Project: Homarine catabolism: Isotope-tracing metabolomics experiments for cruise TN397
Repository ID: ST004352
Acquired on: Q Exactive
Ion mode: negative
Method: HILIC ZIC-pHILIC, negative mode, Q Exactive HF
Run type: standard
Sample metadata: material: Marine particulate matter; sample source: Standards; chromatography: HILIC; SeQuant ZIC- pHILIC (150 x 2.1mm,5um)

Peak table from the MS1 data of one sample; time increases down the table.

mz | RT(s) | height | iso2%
165.0776 | 556 | 7.2e4 | -
151.0506 | 556 | 4.1e4 | -
196.0625 | 556 | 3.8e4 | -
61.0269 | 557 | 9.6e4 | -
155.0170 | 557 | 5.6e4 | -
204.0888 | 557 | 4.0e4 | -
108.0193 | 558 | 2.8e5 | -
98.0349 | 558 | 8.6e4 | -
85.0396 | 558 | 4.8e4 | -
96.0193 | 559 | 4.4e4 | -
93.0193 | 559 | 4.3e4 | -
115.0034 | 559 | 4.2e4 | -
375.1085 | 560 | 2.2e5 | -
337.9068 | 560 | 4.3e4 | -
119.0344 | 560 | 4.1e4 | -
327.9838 | 561 | 1.5e5 | -
117.0448 | 561 | 3.8e4 | -
365.1065 | 562 | 8.2e4 | -
117.9277 | 562 | 4.4e4 | -
93.0447 | 563 | 2.5e5 | -
117.0183 | 563 | 7.5e4 | -
232.9247 | 563 | 7.4e4 | -
115.0755 | 564 | 2.5e5 | -
150.0302 | 564 | 4.7e4 | -
268.0714 | 564 | 4.5e4 | -
239.1401 | 566 | 5.7e4 | -
235.1215 | 566 | 4.4e4 | -
194.9394 | 566 | 4.2e4 | -
173.9570 | 567 | 1.4e5 | -
194.9056 | 567 | 1.4e5 | -
210.9316 | 567 | 4.5e4 | -
214.0809 | 568 | 8.1e4 | -
155.9462 | 569 | 4.8e4 | -
310.9025 | 569 | 3.9e4 | -
100.0394 | 570 | 1.5e5 | -
129.0548 | 570 | 5.4e4 | -
242.1041 | 570 | 4.9e4 | -
140.9647 | 571 | 4.5e4 | -
171.1384 | 572 | 4.8e4 | -
61.0174 | 573 | 4.4e5 | -
392.5747 | 573 | 6.8e4 | -
94.0036 | 573 | 5.9e4 | -
114.9347 | 573 | 4.0e4 | -
174.0667 | 573 | 3.8e4 | -
121.0511 | 574 | 4.2e5 | -
122.0350 | 574 | 3.5e5 | -
149.0461 | 574 | 1.6e5 | -
108.0557 | 574 | 1.3e5 | -
135.0667 | 574 | 1.2e5 | -
104.0244 | 574 | 9.8e4 | -
200.0939 | 574 | 6.8e4 | -
108.0387 | 574 | 6.7e4 | -
191.0934 | 574 | 6.1e4 | -
179.0570 | 574 | 6.0e4 | -
185.0827 | 574 | 5.8e4 | -
158.0466 | 574 | 5.7e4 | -
137.0460 | 574 | 5.7e4 | -
156.0561 | 574 | 5.2e4 | -
123.0668 | 574 | 4.8e4 | -
119.0242 | 574 | 1.1e5 | -
61.0269 | 574 | 8.4e4 | -
160.0622 | 574 | 8.3e4 | -
142.0402 | 574 | 6.3e4 | -
193.0728 | 574 | 4.7e4 | -
228.0893 | 574 | 4.7e4 | -
96.0193 | 574 | 4.0e4 | -
112.0507 | 574 | 3.8e4 | -
392.0736 | 575 | 2.3e5 | -
174.9542 | 575 | 9.1e4 | -
784.1514 | 576 | 4.6e5 | 10
154.9467 | 576 | 3.9e5 | -
225.0893 | 576 | 4.2e4 | -
82.9598 | 577 | 6.9e4 | -
210.0786 | 577 | 6.1e4 | -
188.0934 | 577 | 5.8e4 | -
157.0115 | 577 | 5.4e4 | -
99.0553 | 577 | 5.3e4 | -
117.0911 | 578 | 4.4e4 | -
227.0450 | 579 | 4.5e5 | -
61.0267 | 579 | 8.1e4 | -
61.0089 | 579 | 5.0e4 | -
61.0367 | 580 | 7.0e4 | -
61.0358 | 582 | 1.1e5 | -
235.9537 | 582 | 8.5e4 | -
208.9344 | 583 | 7.3e4 | -
151.0393 | 583 | 4.3e4 | -
61.0175 | 584 | 3.3e5 | -
456.1015 | 584 | 1.2e5 | -
151.0618 | 584 | 5.6e4 | -
304.0669 | 584 | 5.4e4 | -
95.0603 | 584 | 5.4e4 | -
132.9834 | 585 | 6.3e4 | -
142.0503 | 585 | 4.5e4 | -
174.0778 | 585 | 4.0e4 | -
90.9703 | 587 | 4.3e5 | -
66.0085 | 587 | 2.6e5 | -
179.0569 | 587 | 7.5e4 | -
227.5467 | 588 | 1.0e5 | -
94.0036 | 588 | 4.4e4 | -
91.0389 | 590 | 4.8e4 | -
